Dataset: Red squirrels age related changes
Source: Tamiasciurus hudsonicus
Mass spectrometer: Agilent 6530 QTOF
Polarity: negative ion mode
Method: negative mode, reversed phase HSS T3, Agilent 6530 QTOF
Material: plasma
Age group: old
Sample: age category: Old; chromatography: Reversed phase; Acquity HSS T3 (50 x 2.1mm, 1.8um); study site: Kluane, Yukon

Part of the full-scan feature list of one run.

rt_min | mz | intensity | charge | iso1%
0.58 | 424.834 | 1.1e4 | - | -
0.58 | 422.837 | 1.1e4 | - | -
0.58 | 482.792 | 1.1e4 | - | -
0.58 | 286.862 | 3.1e4 | - | -
0.58 | 288.859 | 2.9e4 | - | -
0.58 | 346.817 | 1.3e4 | - | -
0.58 | 344.819 | 1.1e4 | - | -
0.59 | 278.830 | 3.4e4 | - | -
0.59 | 276.832 | 2.5e4 | - | -
0.59 | 280.827 | 1.6e4 | - | -
0.66 | 955.974 | 1.0e4 | 1 | 22
0.67 | 256.060 | 1.8e4 | 1 | 12
0.68 | 133.015 | 2.7e5 | 1 | 5
0.68 | 191.056 | 7.8e4 | 1 | 9
0.68 | 377.086 | 4.6e4 | 1 | 16
0.68 | 264.058 | 3.4e4 | 1 | 14
0.68 | 274.105 | 1.9e4 | - | -
0.68 | 228.081 | 1.8e4 | - | -
0.68 | 286.041 | 1.6e4 | - | -
0.68 | 199.038 | 1.4e4 | - | -
0.68 | 343.998 | 1.4e4 | - | -
0.68 | 115.004 | 1.3e4 | - | -
0.68 | 254.983 | 1.2e4 | - | -
0.68 | 119.035 | 1.2e4 | - | -
0.68 | 173.093 | 1.1e4 | - | -
0.68 | 435.045 | 9.5e3 | - | -
0.68 | 161.009 | 9.4e3 | - | -
0.69 | 197.808 | 4.2e4 | - | -
0.69 | 167.020 | 2.5e4 | - | -
0.69 | 199.805 | 2.0e4 | - | -
0.69 | 149.045 | 1.7e4 | 1 | 7
0.69 | 144.031 | 1.4e4 | - | -
0.69 | 207.051 | 9.8e3 | - | -
0.70 | 105.020 | 2.6e4 | - | -
0.70 | 163.060 | 1.5e4 | - | -
0.71 | 195.811 | 3.4e4 | 1 | 2
0.72 | 145.015 | 2.2e5 | - | -
0.72 | 101.025 | 3.6e4 | 1 | 5
0.72 | 202.974 | 2.7e4 | - | -
0.72 | 224.957 | 1.9e4 | - | -
0.72 | 204.972 | 1.0e4 | - | -
0.72 | 87.009 | 1.0e4 | - | -
0.72 | 282.916 | 1.0e4 | - | -
0.72 | 134.013 | 9.2e3 | - | -
0.73 | 175.026 | 1.2e4 | - | -
0.73 | 279.039 | 2.3e4 | - | -
0.74 | 191.021 | 2.0e5 | - | -
0.74 | 270.960 | 1.5e4 | - | -
0.74 | 250.975 | 9.1e3 | - | -
0.74 | 405.031 | 9.1e3 | - | -
0.78 | 147.030 | 1.6e4 | - | -
0.78 | 151.007 | 1.4e4 | 1 | 7
0.84 | 146.983 | 4.5e4 | 1 | 4
0.85 | 258.997 | 1.0e4 | - | -
0.86 | 269.087 | 4.5e4 | 1 | 10
0.86 | 125.001 | 3.2e4 | - | -
0.86 | 173.009 | 2.9e4 | - | -
0.86 | 126.999 | 1.3e4 | - | -
0.86 | 313.051 | 1.2e4 | - | -
0.86 | 208.974 | 1.1e4 | - | -
0.87 | 89.025 | 7.9e5 | 1 | 3
0.87 | 201.038 | 1.1e5 | 1 | 7
0.87 | 179.056 | 6.0e4 | - | -
0.87 | 187.042 | 4.1e4 | 1 | 9
0.87 | 186.044 | 1.1e4 | - | -
0.89 | 240.048 | 2.3e4 | 1 | 17
0.89 | 308.098 | 1.4e4 | 1 | 14
0.90 | 128.035 | 2.8e5 | 1 | 7
0.90 | 185.994 | 1.5e4 | - | -
0.90 | 257.076 | 1.2e4 | - | -
0.90 | 164.012 | 9.5e3 | - | -
0.90 | 218.067 | 8.8e3 | - | -
0.93 | 145.014 | 7.4e4 | - | -
0.93 | 101.025 | 1.4e4 | - | -
0.93 | 243.061 | 1.3e4 | 1 | 13
0.93 | 257.029 | 9.2e3 | - | -
0.94 | 281.045 | 1.1e4 | - | -
0.98 | 163.061 | 9.2e3 | - | -
0.98 | 188.056 | 1.0e4 | - | -
0.99 | 89.025 | 7.2e5 | - | -
0.99 | 189.041 | 8.9e4 | 1 | 8
1.00 | 205.037 | 2.0e4 | - | -
1.00 | 136.993 | 1.6e4 | - | -
1.01 | 209.012 | 7.0e4 | 1 | 7
1.01 | 115.004 | 4.9e4 | 1 | 3
1.02 | 167.021 | 5.5e4 | 1 | 7
1.03 | 147.028 | 1.6e4 | - | -
1.03 | 133.050 | 1.6e4 | 1 | 7
1.05 | 191.020 | 1.4e5 | 1 | 7
1.10 | 135.030 | 5.0e4 | 1 | 7
1.17 | 117.019 | 1.1e5 | 1 | 5
1.23 | 128.035 | 9.4e4 | - | -
1.27 | 115.003 | 1.7e4 | 1 | 5
1.29 | 151.026 | 8.8e4 | 1 | 6
1.34 | 73.030 | 1.0e4 | 1 | 6
1.34 | 180.066 | 1.8e5 | 1 | 10
1.34 | 117.019 | 1.3e5 | 1 | 5
1.34 | 424.137 | 3.3e4 | 1 | 22
1.34 | 383.122 | 2.3e4 | 1 | 21
1.34 | 248.053 | 1.2e4 | 1 | 16
1.34 | 238.025 | 1.0e4 | 1 | 14
1.35 | 279.039 | 9.6e4 | 1 | 11
1.36 | 136.991 | 9.5e3 | - | -
1.37 | 209.012 | 3.6e4 | 1 | 8
1.39 | 243.062 | 1.8e4 | 1 | 12
1.39 | 289.067 | 1.3e4 | 1 | 13
1.41 | 189.040 | 4.3e4 | 1 | 8
1.44 | 229.069 | 2.0e4 | 1 | 13
1.44 | 171.027 | 1.6e4 | - | -
1.44 | 160.998 | 1.1e4 | 1 | 5
1.47 | 161.044 | 2.5e4 | - | -
1.48 | 160.841 | 1.2e4 | - | -
1.50 | 162.838 | 1.1e4 | 1 | 3
1.54 | 103.040 | 4.8e4 | 1 | 4
1.54 | 215.035 | 1.8e4 | - | -
1.54 | 117.019 | 2.0e4 | 1 | 4
1.58 | 207.087 | 8.1e4 | 1 | 9
1.62 | 130.087 | 9.3e4 | 1 | 7
1.62 | 198.074 | 1.4e4 | 1 | 12
1.63 | 263.044 | 9.8e3 | - | -
1.72 | 129.060 | 7.0e4 | - | -
1.81 | 302.066 | 2.7e4 | - | -
1.81 | 207.087 | 2.5e4 | 1 | 11
1.82 | 312.095 | 2.0e4 | 1 | 17
1.82 | 304.059 | 1.4e4 | - | -
1.85 | 325.032 | 1.2e4 | 1 | 14
1.87 | 282.084 | 1.3e4 | 1 | 16
1.87 | 365.041 | 1.1e4 | 1 | 16
1.88 | 267.074 | 4.8e5 | 1 | 12
1.88 | 535.155 | 1.4e5 | 1 | 25
1.88 | 303.051 | 8.2e4 | - | -
1.88 | 557.136 | 3.0e4 | 1 | 25
1.88 | 305.048 | 2.6e4 | 1 | 13
1.88 | 335.061 | 2.6e4 | 1 | 16
1.88 | 550.165 | 1.1e4 | 1 | 25
1.94 | 142.050 | 1.5e4 | - | -
2.21 | 142.051 | 1.5e4 | - | -
2.24 | 207.076 | 1.6e4 | 1 | 11
2.29 | 117.055 | 9.2e3 | - | -
2.34 | 115.040 | 7.7e4 | 1 | 6
2.52 | 293.054 | 1.0e4 | - | -
2.57 | 164.071 | 2.3e5 | 1 | 10
2.57 | 188.986 | 1.3e5 | 1 | 7
2.57 | 232.059 | 2.5e4 | - | -
2.57 | 131.035 | 1.4e4 | 1 | 9
2.57 | 351.132 | 1.3e4 | - | -
2.57 | 683.266 | 9.3e3 | 1 | 42
2.59 | 117.055 | 1.4e4 | 1 | 7
2.62 | 144.066 | 1.0e4 | - | -
2.89 | 136.991 | 4.2e4 | 1 | 5
2.89 | 160.842 | 9.3e3 | - | -
3.07 | 117.056 | 2.0e4 | 1 | 7
3.14 | 172.991 | 1.2e4 | - | -
3.39 | 218.103 | 6.7e4 | 1 | 10
3.61 | 117.056 | 1.1e5 | 1 | 6
3.62 | 253.119 | 1.5e4 | 1 | 13
3.67 | 145.051 | 2.2e5 | 1 | 7
3.68 | 203.083 | 3.8e5 | 1 | 13
3.68 | 407.173 | 1.0e5 | 1 | 27
3.68 | 239.059 | 2.9e4 | 1 | 15
3.68 | 411.163 | 1.7e4 | 1 | 24
3.68 | 261.041 | 1.4e4 | 1 | 15
3.68 | 371.122 | 9.8e3 | 1 | 21
3.69 | 429.154 | 2.9e4 | 1 | 28
3.70 | 271.070 | 1.6e4 | 1 | 16
3.70 | 263.037 | 9.6e3 | - | -
3.92 | 181.050 | 6.2e4 | 1 | 10
3.95 | 254.081 | 2.8e4 | 1 | 15
3.95 | 218.104 | 2.1e4 | 1 | 14
4.03 | 156.066 | 1.0e4 | - | -
4.07 | 160.841 | 9.6e3 | 1 | 4
4.10 | 285.062 | 2.8e5 | 1 | 12
4.10 | 571.130 | 2.9e4 | 1 | 29
4.10 | 307.044 | 2.1e4 | - | -
4.10 | 593.112 | 1.0e4 | 1 | 25
4.19 | 190.054 | 9.5e3 | - | -
4.35 | 269.066 | 3.4e4 | 1 | 12
4.46 | 129.056 | 2.2e5 | 1 | 7
4.48 | 197.043 | 1.1e4 | 1 | 12
4.86 | 197.043 | 1.3e4 | 1 | 11
4.88 | 129.056 | 3.2e5 | 1 | 6
4.92 | 178.051 | 1.2e5 | 1 | 11
5.15 | 119.036 | 1.4e4 | 1 | 7
5.16 | 137.024 | 1.4e4 | 1 | 9
5.46 | 137.037 | 3.2e4 | 1 | 9
5.46 | 205.025 | 1.9e4 | 1 | 9
5.46 | 297.064 | 1.1e4 | 1 | 17
5.47 | 194.996 | 1.1e4 | 1 | 9
5.65 | 131.071 | 4.6e4 | 1 | 7
5.75 | 168.989 | 3.8e4 | 1 | 4
5.75 | 212.979 | 5.8e4 | 1 | 5
5.75 | 192.066 | 1.4e4 | 1 | 15
5.76 | 299.077 | 1.0e4 | 1 | 16
5.82 | 250.072 | 9.2e3 | - | -
5.87 | 159.066 | 9.5e3 | 1 | 10
5.91 | 165.019 | 1.3e4 | 1 | 9
6.31 | 131.071 | 1.0e4 | 1 | 10
6.50 | 361.130 | 2.2e4 | 1 | 21
6.56 | 131.071 | 2.1e4 | 1 | 8
6.61 | 249.088 | 3.6e4 | 1 | 16
6.66 | 165.055 | 3.1e4 | 1 | 10
6.74 | 345.134 | 3.5e4 | 1 | 22
7.23 | 165.055 | 8.9e3 | - | -
7.33 | 172.098 | 2.7e4 | 1 | 11
7.56 | 345.134 | 8.1e4 | 1 | 22
7.65 | 165.032 | 1.2e4 | 1 | 9
7.76 | 112.986 | 1.5e4 | 1 | 4
7.86 | 206.082 | 1.8e4 | - | -
8.00 | 295.082 | 3.5e4 | 1 | 15
8.10 | 245.093 | 2.0e4 | 1 | 16
8.39 | 137.024 | 2.8e4 | 1 | 8
8.45 | 173.082 | 3.0e4 | 1 | 10
8.55 | 608.785 | 1.1e4 | 2 | 64
8.59 | 171.066 | 1.6e4 | 1 | 9
8.63 | 505.976 | 1.6e4 | 1 | 27
8.63 | 816.141 | 1.3e4 | 1 | 45
8.66 | 691.278 | 2.2e6 | 1 | 44
8.66 | 345.135 | 1.5e6 | 1 | 21
8.66 | 713.259 | 2.1e5 | 1 | 41
8.66 | 691.502 | 1.6e5 | - | -
8.66 | 381.112 | 1.3e5 | 1 | 22
8.66 | 693.509 | 1.3e4 | - | -
8.66 | 818.139 | 9.6e3 | 1 | 43
8.66 | 239.144 | 9.6e3 | 1 | 21
8.68 | 507.973 | 1.5e4 | 1 | 25
8.71 | 413.122 | 3.8e4 | 1 | 23
8.71 | 403.093 | 1.1e4 | 1 | 23
8.81 | 311.093 | 3.0e4 | 1 | 18
9.07 | 347.151 | 2.4e5 | 1 | 20
9.07 | 695.308 | 3.5e4 | 1 | 41
9.07 | 415.138 | 1.9e4 | 1 | 23
9.07 | 717.289 | 9.0e3 | 1 | 41
9.07 | 383.127 | 3.1e4 | 1 | 22
9.73 | 743.335 | 3.5e4 | 2 | 79
10.67 | 179.035 | 1.7e4 | 1 | 10
10.95 | 187.098 | 1.6e5 | 1 | 10
10.95 | 209.079 | 1.4e4 | 1 | 12
11.36 | 665.285 | 2.0e4 | 2 | 66
11.65 | 427.180 | 1.2e4 | 1 | 25
11.69 | 345.156 | 2.2e4 | 1 | 19
11.92 | 159.102 | 1.6e4 | 1 | 9
11.93 | 345.156 | 1.2e4 | 1 | 18
11.99 | 427.180 | 1.2e4 | 1 | 27
12.03 | 359.127 | 1.0e4 | - | -
12.07 | 389.125 | 2.1e4 | 1 | 22
12.26 | 157.087 | 1.2e4 | - | -
12.28 | 527.250 | 1.6e4 | 1 | 31
12.62 | 345.156 | 9.7e4 | 1 | 17
12.78 | 507.224 | 1.1e4 | 1 | 32
13.13 | 511.255 | 9.3e3 | 1 | 28
13.16 | 209.094 | 4.1e4 | 1 | 9
13.18 | 201.113 | 1.5e4 | 1 | 13
13.29 | 159.102 | 3.5e4 | 1 | 10
13.56 | 411.239 | 1.2e4 | 1 | 22
13.56 | 401.210 | 8.7e3 | 1 | 23
13.59 | 395.163 | 1.3e4 | 1 | 22
13.74 | 185.118 | 1.4e4 | 1 | 11
14.03 | 407.208 | 1.2e5 | 1 | 24
14.04 | 397.179 | 6.3e4 | 1 | 21
14.29 | 359.171 | 1.3e4 | 1 | 20
14.34 | 411.185 | 5.8e4 | 1 | 24
14.69 | 451.198 | 2.0e4 | 1 | 28
14.84 | 511.255 | 1.4e4 | 1 | 31
15.03 | 511.255 | 1.5e4 | 1 | 31
15.09 | 215.128 | 1.3e4 | 1 | 15
15.32 | 360.239 | 1.6e4 | - | -
15.54 | 413.200 | 9.4e3 | 1 | 27
15.93 | 253.144 | 1.5e4 | 1 | 18
16.00 | 307.061 | 6.3e4 | - | -
16.00 | 413.201 | 2.0e4 | 1 | 26
16.00 | 242.176 | 1.9e4 | 1 | 16
16.02 | 308.065 | 1.3e4 | - | -
16.05 | 185.118 | 2.7e4 | 1 | 12
16.16 | 545.204 | 9.8e3 | 1 | 34
16.53 | 187.134 | 9.0e3 | 1 | 11
16.95 | 329.233 | 1.4e4 | 1 | 20
17.00 | 343.177 | 1.0e5 | 1 | 18
17.15 | 493.245 | 1.1e4 | 1 | 28
17.46 | 309.171 | 9.5e3 | 1 | 18
17.50 | 187.134 | 6.6e4 | 1 | 11
17.54 | 194.082 | 5.3e4 | 1 | 12
17.58 | 293.176 | 2.0e4 | 1 | 21
17.61 | 388.271 | 1.1e4 | 1 | 22
17.75 | 495.261 | 1.7e4 | 1 | 31
17.97 | 403.249 | 1.9e4 | 1 | 28
18.02 | 551.323 | 1.3e4 | 1 | 35
18.03 | 541.336 | 1.4e4 | 1 | 33
18.30 | 339.103 | 1.6e4 | 1 | 26
18.32 | 423.276 | 2.9e4 | 1 | 30
18.45 | 119.036 | 1.0e4 | 1 | 5
18.49 | 660.168 | 1.1e4 | 1 | 45
18.55 | 582.272 | 9.8e3 | - | -
18.56 | 514.286 | 2.3e5 | 1 | 28
18.59 | 435.204 | 4.5e5 | 1 | 24
18.59 | 871.414 | 3.5e4 | 1 | 51
18.59 | 471.181 | 2.0e4 | 1 | 28
18.60 | 503.191 | 2.4e4 | 1 | 27
18.68 | 215.165 | 1.9e4 | 1 | 12
18.90 | 627.375 | 1.3e4 | 1 | 35
19.00 | 578.355 | 1.9e4 | 1 | 34
19.07 | 541.339 | 3.0e4 | 1 | 35
19.08 | 531.309 | 9.7e3 | 1 | 34
19.11 | 371.208 | 1.4e4 | 1 | 23
19.27 | 329.233 | 9.8e3 | 1 | 16
19.29 | 371.208 | 3.8e4 | 1 | 21
19.40 | 416.302 | 1.6e4 | 1 | 26
19.43 | 437.219 | 1.0e5 | 1 | 24
19.51 | 405.264 | 1.3e4 | 1 | 24
19.68 | 525.344 | 1.2e5 | 1 | 32
19.68 | 515.315 | 3.1e4 | 1 | 32
19.81 | 411.202 | 3.3e4 | 1 | 23
19.97 | 277.180 | 9.2e3 | 1 | 17
20.01 | 347.208 | 3.9e4 | 1 | 19
20.02 | 525.345 | 7.3e5 | 1 | 32
20.02 | 515.316 | 1.5e5 | 1 | 30
20.02 | 995.661 | 4.5e4 | 1 | 64
20.19 | 498.290 | 1.9e4 | 1 | 32
20.22 | 277.145 | 1.1e4 | 1 | 20
20.25 | 311.223 | 1.6e4 | 1 | 18
20.35 | 611.381 | 1.2e4 | 1 | 38
20.39 | 397.224 | 9.4e3 | 1 | 24
20.42 | 385.224 | 2.1e5 | 1 | 21
20.42 | 453.211 | 1.3e4 | 1 | 27
20.44 | 221.154 | 1.1e4 | 1 | 17
20.53 | 397.224 | 3.0e5 | 1 | 22
20.53 | 465.212 | 1.9e4 | 1 | 26
20.53 | 279.197 | 1.2e4 | 1 | 23
20.53 | 795.454 | 1.2e4 | 1 | 52
20.60 | 407.281 | 4.4e5 | 1 | 24
20.60 | 453.286 | 1.2e5 | 1 | 27
20.60 | 443.258 | 9.9e4 | 1 | 26
20.60 | 815.568 | 8.3e4 | 1 | 51
20.60 | 475.268 | 3.1e4 | 1 | 30
20.60 | 837.550 | 2.3e4 | 1 | 54
20.70 | 391.286 | 1.5e4 | 1 | 26
20.80 | 373.223 | 3.0e4 | 1 | 21
20.88 | 315.254 | 1.5e4 | 1 | 21
20.89 | 361.223 | 2.9e4 | 1 | 22
20.93 | 493.281 | 1.1e4 | 1 | 32
20.97 | 445.296 | 2.5e4 | 1 | 31
21.08 | 361.223 | 1.1e4 | 1 | 23
21.10 | 130.944 | 1.6e4 | - | -
21.11 | 100.934 | 1.2e4 | - | -
21.17 | 399.239 | 3.1e4 | 1 | 22
21.23 | 309.207 | 1.7e4 | 1 | 22
21.29 | 315.254 | 3.0e4 | 1 | 19
21.29 | 285.207 | 2.4e4 | 1 | 20
21.36 | 389.270 | 1.3e4 | 1 | 27
21.39 | 265.148 | 4.6e4 | 1 | 14
21.39 | 485.260 | 9.6e3 | 1 | 31
21.45 | 593.370 | 9.5e3 | 1 | 38
21.46 | 295.228 | 3.0e4 | - | -
21.46 | 271.228 | 1.7e4 | 1 | 21
21.56 | 376.201 | 1.3e4 | 2 | 48
21.57 | 753.407 | 1.3e4 | 1 | 45
21.59 | 295.228 | 1.0e5 | 1 | 20
21.59 | 363.216 | 8.9e3 | 1 | 21
21.61 | 293.212 | 9.0e3 | 1 | 21
21.65 | 512.300 | 4.9e4 | 1 | 32
21.65 | 525.344 | 1.8e4 | 1 | 34
21.65 | 502.271 | 9.0e3 | 1 | 27
21.67 | 297.153 | 1.1e4 | - | -
21.69 | 271.228 | 1.1e4 | 1 | 16
21.70 | 375.239 | 9.6e3 | - | -
21.71 | 311.224 | 2.1e5 | 1 | 19
21.71 | 333.205 | 2.3e4 | 1 | 17
21.72 | 359.223 | 1.6e4 | 1 | 30
21.72 | 562.316 | 1.4e4 | 1 | 30
21.72 | 277.145 | 1.6e4 | 1 | 21
21.73 | 467.303 | 2.2e5 | 1 | 27
21.73 | 457.273 | 1.0e5 | 1 | 27
21.77 | 538.316 | 1.1e4 | 1 | 32
21.77 | 477.251 | 9.3e3 | 1 | 28
21.81 | 391.286 | 5.2e4 | 1 | 25
21.83 | 319.228 | 7.6e4 | 1 | 22
21.83 | 378.242 | 6.5e4 | 1 | 23
21.83 | 355.204 | 1.2e4 | 1 | 24
21.83 | 387.216 | 1.0e4 | 1 | 20
21.84 | 199.170 | 1.4e5 | 1 | 12
21.84 | 130.944 | 4.1e4 | - | -
21.84 | 337.238 | 3.0e4 | 1 | 22
21.84 | 267.158 | 2.9e4 | 1 | 15
21.84 | 482.272 | 2.1e4 | - | -
21.84 | 318.070 | 1.8e4 | 1 | 30
21.84 | 586.315 | 1.4e4 | 1 | 34
21.84 | 421.329 | 1.3e4 | 1 | 28
21.84 | 245.176 | 1.2e4 | 1 | 15
21.84 | 483.284 | 1.0e4 | 1 | 24
21.85 | 299.096 | 1.9e4 | 1 | 27
21.87 | 562.316 | 1.2e5 | 1 | 30
21.87 | 361.207 | 2.3e4 | 1 | 22
21.87 | 295.228 | 2.2e4 | 1 | 19
21.87 | 552.287 | 2.0e4 | 1 | 30
21.87 | 120.997 | 1.5e4 | - | -
21.87 | 526.315 | 1.2e4 | 1 | 28
21.88 | 297.244 | 1.1e5 | 1 | 18
21.88 | 429.301 | 1.1e4 | 1 | 32
21.88 | 365.231 | 8.9e3 | 1 | 23
21.89 | 333.219 | 8.9e3 | 1 | 26
21.90 | 343.083 | 2.2e4 | 1 | 19
